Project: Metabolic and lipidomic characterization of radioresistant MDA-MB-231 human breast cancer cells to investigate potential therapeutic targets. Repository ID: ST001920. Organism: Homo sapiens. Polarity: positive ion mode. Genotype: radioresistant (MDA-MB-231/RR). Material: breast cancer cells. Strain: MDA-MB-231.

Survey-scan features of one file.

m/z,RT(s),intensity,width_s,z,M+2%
600.8,15,1.9e4,4,-,-
585.4,15,3.3e4,2,-,-
626.8,15,2.8e4,5,-,-
897.4,15,2.2e4,2,-,-
809.2,15,2.2e4,3,1,-
835.1,15,2.1e4,7,-,-
617.2,15,2.1e4,2,-,-
721.4,15,2.7e4,7,1,-
798.3,15,2.6e4,5,-,-
1106.3,15,2.5e4,0,-,-
586.1,15,2.5e4,7,-,-
611.8,15,2.3e4,1,-,-
707.4,15,2.1e4,2,-,-
579.9,15,2.0e4,4,-,-
646.4,15,1.9e4,3,-,-
895.9,15,2.9e4,3,-,-
820.5,15,2.8e4,3,-,-
826.3,15,2.3e4,2,-,-
584.7,15,2.3e4,1,-,-
591.2,15,2.2e4,4,-,-
646.8,15,2.0e4,6,-,-
609.0,15,3.5e4,8,-,-
592.9,15,3.4e4,12,-,-
746.5,15,3.3e4,9,-,-
532.1,15,3.2e4,3,-,-
759.1,15,2.7e4,7,-,-
840.4,15,2.5e4,7,-,-
835.0,15,2.5e4,1,-,-
1008.7,15,2.3e4,3,-,-
504.6,15,2.2e4,5,-,-
839.6,15,2.0e4,5,-,-
1036.6,15,2.5e4,12,1,-
628.9,15,2.1e4,19,-,-
1058.1,15,1.9e4,5,-,-
592.4,15,1.9e4,1,-,-
762.5,15,3.3e4,15,1,-
815.1,15,2.8e4,11,-,-
816.8,15,2.8e4,11,-,-
775.8,15,2.7e4,16,-,-
831.1,15,2.3e4,21,-,-
814.6,15,3.2e4,7,-,-
832.8,15,3.1e4,6,-,-
579.0,15,2.8e4,4,-,-
821.2,15,2.4e4,7,-,-
687.7,15,2.2e4,1,-,-
826.8,15,2.1e4,7,-,-
1113.8,15,1.9e4,1,-,-
815.2,16,2.8e4,9,-,-
840.6,16,2.1e4,8,-,-
680.2,16,2.1e4,8,-,-
805.5,16,1.9e4,1,-,-
838.4,16,2.8e4,7,-,-
586.0,16,2.8e4,3,-,-
796.0,16,2.7e4,4,-,-
721.2,16,2.2e4,1,-,-
775.1,16,2.2e4,3,-,-
780.4,16,1.9e4,9,-,-
772.6,16,2.8e4,3,-,-
641.1,16,2.3e4,4,-,-
1035.4,16,2.3e4,4,-,-
830.5,16,2.0e4,8,-,-
647.0,16,2.0e4,6,-,-
730.5,16,1.9e4,4,-,-
744.4,16,1.9e4,6,-,-
585.6,16,3.1e4,1,-,-
759.6,16,2.9e4,2,-,-
609.7,16,2.7e4,3,-,-
592.2,16,2.2e4,7,-,-
896.4,16,2.1e4,1,-,-
686.5,16,2.0e4,5,-,-
1070.8,16,1.9e4,2,-,-
609.9,16,3.1e4,9,-,-
798.6,16,2.8e4,1,-,-
790.3,16,2.7e4,9,-,-
615.9,16,2.4e4,6,-,-
796.9,16,2.4e4,9,-,-
832.6,16,2.4e4,1,-,-
1055.6,16,2.3e4,2,-,-
595.7,16,2.3e4,6,-,-
784.0,16,2.2e4,3,-,-
685.1,16,2.1e4,13,-,-
754.4,16,2.1e4,4,-,-
1056.0,16,2.0e4,3,-,-
687.4,16,2.0e4,6,-,-
839.1,16,2.2e4,2,-,-
704.6,16,2.2e4,2,-,-
773.4,16,2.1e4,7,-,-
686.1,16,2.0e4,16,-,-
814.1,16,1.9e4,3,-,-
616.2,16,1.9e4,2,-,-
805.3,16,2.4e4,5,-,-
812.5,16,2.4e4,4,-,-
812.6,16,2.1e4,7,-,-
837.3,16,2.1e4,2,-,-
631.3,16,1.9e4,5,-,-
810.5,16,3.4e4,3,-,-
578.6,16,3.2e4,11,-,-
1009.0,16,2.8e4,3,-,-
824.8,16,2.7e4,8,-,-
608.9,16,2.6e4,1,-,-
795.6,16,2.5e4,3,-,-
703.3,16,2.3e4,6,-,-
576.4,16,2.2e4,4,-,-
719.6,16,2.1e4,4,-,-
1095.8,16,2.0e4,2,-,-
808.2,16,2.0e4,3,-,-
508.6,17,2.6e4,10,-,-
684.0,17,2.3e4,11,-,-
806.6,17,2.3e4,4,1,-
590.8,17,2.1e4,9,-,-
773.1,17,2.0e4,1,-,-
706.5,17,3.2e4,6,-,-
576.7,17,3.1e4,6,1,-
578.7,17,3.3e4,15,-,-
595.2,17,3.0e4,8,-,-
774.6,17,2.5e4,8,-,-
850.5,17,2.4e4,2,-,-
790.1,17,2.1e4,2,-,-
485.0,17,2.0e4,6,-,-
613.8,17,2.0e4,2,-,-
632.9,17,1.9e4,7,-,-
816.5,17,3.3e4,3,-,-
507.8,17,2.8e4,1,-,-
841.5,17,2.2e4,2,-,-
644.7,17,2.0e4,3,-,-
985.5,17,2.4e4,9,-,-
895.1,17,2.4e4,4,-,-
783.6,17,2.2e4,9,-,-
839.5,17,2.0e4,3,-,-
718.6,17,1.9e4,3,-,-
578.8,17,3.6e4,6,1,-
611.1,17,3.6e4,6,-,-
1009.3,17,3.1e4,4,-,-
770.7,17,2.2e4,1,-,-
720.9,17,1.9e4,2,-,-
822.7,17,3.3e4,4,-,-
798.6,17,3.0e4,13,-,-
810.3,17,2.5e4,3,-,-
614.2,17,2.3e4,12,-,-
778.3,17,2.1e4,4,-,-
1041.1,17,2.0e4,3,-,-
783.9,17,2.0e4,1,-,-
608.5,17,3.0e4,8,-,-
576.6,17,2.7e4,3,-,-
833.3,17,2.5e4,6,-,-
828.7,17,2.3e4,2,-,-
611.6,17,2.3e4,2,-,-
630.0,17,2.1e4,4,-,-
828.3,17,1.9e4,7,-,-
594.6,18,3.5e4,4,-,-
782.5,18,3.3e4,8,-,-
768.4,18,3.1e4,5,-,-
811.2,18,2.3e4,10,-,-
598.8,18,2.1e4,2,-,-
744.5,18,1.9e4,6,-,-
532.2,18,3.5e4,6,-,-
825.5,18,3.2e4,6,-,-
614.9,18,2.6e4,9,-,-
838.5,18,2.4e4,5,-,-
1168.3,18,2.3e4,5,-,-
748.3,18,2.0e4,3,-,-
1034.6,18,2.0e4,8,-,-
1033.9,18,1.9e4,1,1,-
818.3,18,3.5e4,2,-,-
789.2,18,3.4e4,3,-,-
733.3,18,2.9e4,6,-,-
796.6,18,2.9e4,3,-,-
1014.4,18,2.7e4,11,-,-
626.9,18,2.6e4,10,-,-
616.8,18,2.5e4,4,1,-
593.3,18,2.5e4,3,-,-
647.5,18,2.4e4,5,-,-
831.9,18,2.2e4,10,-,-
640.9,18,2.2e4,15,-,-
794.6,18,2.2e4,1,-,-
590.7,18,2.0e4,7,-,-
830.5,18,1.9e4,7,-,-
813.5,18,1.9e4,9,-,-
823.0,18,2.9e4,9,-,-
793.3,18,2.2e4,2,-,-
960.9,18,2.2e4,1,-,-
709.6,18,2.0e4,2,-,-
798.7,18,3.5e4,10,-,-
774.8,18,2.5e4,1,1,-
630.8,18,2.3e4,12,-,-
577.3,18,2.1e4,8,-,-
1039.0,18,2.0e4,1,-,-
770.5,18,2.0e4,2,-,-
733.6,18,3.5e4,1,-,-
1035.1,18,2.6e4,4,1,-
625.1,18,2.4e4,6,-,-
684.1,18,2.2e4,12,-,-
612.9,18,2.2e4,9,-,-
718.3,18,2.1e4,2,-,-
985.0,18,2.0e4,3,-,-
850.5,18,1.9e4,4,1,-
671.1,18,2.3e4,4,-,-
1042.8,18,2.2e4,1,-,-
631.2,18,2.0e4,3,-,-
719.9,18,2.0e4,2,-,-
758.1,19,3.1e4,4,-,-
834.8,19,2.7e4,14,-,-
647.3,19,2.2e4,8,-,-
827.0,19,2.1e4,4,-,-
507.3,19,2.5e4,1,-,-
834.3,19,2.5e4,8,-,-
721.4,19,2.4e4,6,-,-
835.0,19,2.3e4,12,-,-
730.4,19,1.9e4,8,-,-
576.0,19,1.9e4,8,-,-
847.5,19,1.9e4,1,-,-
762.5,19,3.3e4,9,-,-
627.2,19,2.5e4,7,-,-
613.0,19,2.4e4,8,-,-
531.9,19,2.4e4,2,-,-
732.0,19,2.3e4,2,-,-
586.3,19,2.1e4,3,-,-
839.2,19,2.1e4,4,-,-
841.2,19,2.0e4,8,-,-
1033.3,19,1.9e4,3,-,-
785.9,19,3.2e4,1,-,-
704.4,19,2.2e4,6,-,-
1035.9,19,3.2e4,6,-,-
772.6,19,2.5e4,10,-,-
831.3,19,2.2e4,2,-,-
748.3,19,2.1e4,8,1,-
1041.1,19,2.0e4,2,1,-
792.5,19,2.0e4,6,-,-
742.4,19,2.3e4,2,-,-
1037.5,19,2.0e4,13,-,-
1034.5,19,1.9e4,1,-,-
734.5,19,3.0e4,2,-,-
630.6,19,2.7e4,8,-,-
632.8,19,2.2e4,7,-,-
650.3,19,1.9e4,1,-,-
1068.8,19,1.9e4,2,-,-
895.8,19,3.5e4,10,-,-
775.1,19,3.3e4,3,-,-
789.5,19,3.0e4,10,1,-
790.5,19,2.4e4,10,-,-
794.3,19,1.9e4,6,-,-
815.2,20,3.0e4,15,-,-
759.9,20,2.6e4,1,-,-
894.5,20,2.5e4,4,-,-
638.6,20,2.1e4,1,-,-
907.7,20,1.9e4,2,-,-
615.0,20,2.6e4,7,-,-
833.2,20,2.9e4,4,-,-
613.0,20,2.7e4,8,-,-
796.4,20,2.4e4,7,-,-
595.6,20,2.3e4,6,-,-
624.9,20,2.2e4,9,-,-
910.0,20,2.1e4,1,-,-
776.4,20,2.0e4,4,-,-
840.9,20,1.9e4,8,1,-
532.1,20,3.5e4,8,-,-
896.4,20,3.1e4,2,1,-
791.0,20,2.9e4,2,-,-
812.3,20,2.2e4,11,-,-
794.6,20,2.1e4,2,-,-
687.0,20,2.0e4,10,-,-
833.0,20,2.7e4,5,-,-
896.7,20,2.3e4,4,-,-
706.4,20,2.1e4,1,-,-
769.6,20,2.0e4,2,-,-
839.8,20,2.7e4,2,-,-
623.1,20,2.2e4,7,-,-
1036.9,20,2.1e4,2,-,-
706.6,20,2.0e4,5,-,-
898.1,20,1.9e4,1,-,-
847.5,20,2.2e4,1,1,-
593.6,20,2.1e4,1,-,-
984.7,20,1.9e4,3,-,-
895.5,20,3.3e4,11,-,-
591.9,20,2.2e4,4,-,-
733.4,21,3.5e4,6,-,-
793.2,21,2.1e4,2,-,-
640.6,21,2.0e4,4,-,-
609.0,21,2.8e4,1,-,-
627.5,21,2.8e4,1,-,-
704.5,21,2.5e4,6,-,-
658.8,21,2.3e4,1,-,-
613.5,21,1.9e4,1,-,-
894.8,21,1.9e4,6,-,-
812.8,21,1.9e4,2,1,-
594.2,21,2.9e4,4,-,-
1070.8,21,2.5e4,1,-,-
718.4,21,2.4e4,5,-,-
624.6,21,2.2e4,7,-,-
606.9,21,1.9e4,5,-,-
720.7,21,3.5e4,1,-,-
840.3,21,3.1e4,1,-,-
785.4,21,2.9e4,9,-,-
1035.7,21,2.4e4,6,-,-
809.9,21,2.3e4,3,-,-
579.6,21,2.0e4,3,-,-
844.6,21,1.9e4,2,-,-
615.1,21,2.7e4,10,-,-
686.6,21,2.3e4,7,-,-
814.3,21,2.2e4,3,-,-
744.4,21,2.2e4,8,-,-
792.3,21,2.0e4,9,-,-
815.8,21,1.9e4,2,-,-
831.5,21,1.9e4,1,-,-
626.0,21,1.9e4,1,-,-
732.1,21,3.0e4,2,-,-
748.4,21,2.3e4,5,-,-
783.6,21,2.1e4,2,-,-
576.8,21,2.0e4,6,-,-
797.3,21,2.0e4,2,-,-
633.2,21,1.9e4,2,-,-
734.6,21,3.0e4,3,-,-
825.8,21,2.5e4,12,-,-
894.8,21,2.1e4,8,-,-
777.1,21,1.9e4,6,-,-
798.8,21,3.3e4,16,-,-
703.5,21,3.2e4,11,-,-
799.0,21,2.8e4,3,-,-
613.2,21,2.3e4,4,-,-
585.7,21,2.0e4,3,-,-
834.6,21,2.0e4,1,-,-
707.5,21,2.0e4,6,-,-
842.4,22,2.1e4,1,-,-
766.4,22,2.0e4,5,1,-
768.4,22,3.0e4,4,-,-
985.2,22,2.8e4,3,-,-
623.1,22,2.6e4,5,-,-
841.2,22,1.9e4,5,-,-
1041.7,22,1.9e4,2,-,-
610.8,22,3.5e4,12,-,-
808.5,22,3.0e4,7,-,-
822.6,22,2.9e4,3,1,-
627.4,22,2.4e4,1,-,-
616.6,22,2.4e4,1,-,-
757.9,22,2.3e4,2,-,-
706.3,22,2.3e4,9,-,-
718.4,22,2.2e4,7,1,-
532.4,22,2.2e4,1,-,-
625.7,22,2.1e4,1,-,-
762.6,22,3.3e4,7,-,-
774.6,22,2.9e4,5,-,-
616.7,22,2.4e4,5,-,-
484.7,22,2.3e4,3,-,-
631.3,22,2.0e4,5,-,-
609.5,22,2.9e4,6,-,-
785.5,22,2.7e4,6,-,-
754.2,22,2.3e4,1,-,-
836.0,22,2.0e4,4,-,-
595.8,22,2.8e4,11,-,-
798.5,22,3.1e4,8,-,-
1035.1,22,2.4e4,5,-,-
522.2,22,2.4e4,1,-,-
831.3,22,2.3e4,5,-,-
631.4,22,2.1e4,1,-,-
735.5,22,2.1e4,4,-,-
642.2,22,2.0e4,5,-,-
720.6,22,3.6e4,1,-,-
1014.2,22,3.1e4,13,-,-
824.6,22,2.5e4,7,-,-
616.0,22,2.2e4,3,-,-
984.9,22,1.9e4,2,-,-
831.9,23,2.5e4,1,-,-
585.9,23,2.3e4,2,-,-
706.8,23,2.2e4,2,-,-
630.5,23,2.1e4,4,-,-
782.6,23,3.2e4,4,-,-
733.6,23,3.0e4,7,-,-
734.5,23,2.8e4,2,-,-
563.2,23,3.2e4,11,-,-
808.5,23,3.2e4,4,-,-
507.3,23,2.6e4,2,-,-
594.2,23,2.2e4,2,-,-
689.0,23,2.2e4,2,-,-
756.6,23,1.9e4,4,-,-
817.3,23,3.0e4,10,-,-
985.3,23,2.1e4,6,-,-
838.2,23,2.0e4,2,1,-
685.2,23,1.9e4,3,-,-
827.0,23,1.9e4,5,-,-
592.8,23,3.4e4,10,-,-
758.2,23,2.7e4,1,-,-
795.4,23,2.4e4,1,-,-
832.1,23,2.3e4,4,-,-
579.3,23,2.2e4,2,-,-
783.5,23,2.0e4,8,-,-
625.9,23,2.0e4,2,-,-
1033.4,23,1.9e4,8,-,-
1044.0,23,1.9e4,3,-,-
820.2,23,3.3e4,4,-,-
1036.8,23,2.8e4,4,-,-
1168.1,23,2.2e4,3,-,-
616.8,23,2.0e4,5,-,-
632.3,23,2.0e4,6,-,-
895.5,23,3.5e4,9,1,-
784.2,23,2.8e4,2,-,-
579.1,23,2.6e4,2,-,-
576.3,23,2.4e4,12,-,-
840.3,23,2.0e4,1,1,-
798.4,24,3.5e4,1,-,-
815.8,24,2.5e4,24,-,-
